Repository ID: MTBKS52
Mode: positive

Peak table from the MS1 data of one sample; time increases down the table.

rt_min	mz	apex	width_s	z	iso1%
3.47	158.003	3.0e1	12	-	-
3.48	199.181	1.0e1	3	-	-
3.49	162.025	1.6e1	3	-	-
3.50	186.958	3.0e1	10	-	-
3.50	115.968	1.4e1	6	-	-
3.50	102.091	1.0e1	8	-	-
3.51	374.224	5.2e1	3	-	-
3.53	113.966	5.7e1	3	-	-
3.53	302.210	1.1e1	3	-	-
3.54	130.004	1.3e1	6	-	-
3.55	673.242	3.1e1	2	-	-
3.55	379.069	2.9e1	3	-	-
3.56	163.095	4.4e1	2	-	-
3.56	457.120	1.4e1	3	-	-
3.56	744.188	1.3e1	4	-	-
3.57	111.018	2.7e1	7	-	-
3.57	309.147	1.5e1	3	-	-
3.59	111.983	1.6e1	8	-	-
3.59	293.127	1.5e1	4	-	-
3.59	154.992	1.1e1	3	-	-
3.60	295.124	4.7e1	4	-	-
3.61	1215.210	6.4e1	3	-	-
3.61	607.598	5.9e1	3	-	-
3.61	603.135	4.4e1	5	-	-
3.61	1163.300	3.6e1	2	-	-
3.62	634.569	1.7e1	3	-	-
3.64	440.193	2.3e1	2	-	-
3.64	436.169	4.2e1	6	-	-
3.67	727.208	5.1e1	3	-	-
3.67	449.109	4.3e1	5	-	-
3.68	467.117	5.1e1	4	-	-
3.68	565.148	1.9e1	5	-	-
3.68	145.930	1.1e1	6	-	-
3.69	452.166	4.6e1	3	-	-
3.69	293.117	4.3e1	4	-	-
3.70	182.977	1.0e1	4	-	-
3.70	401.164	6.3e1	4	-	-
3.70	111.020	3.4e1	38	-	-
3.70	147.044	2.3e1	3	-	-
3.71	263.144	2.6e1	5	-	-
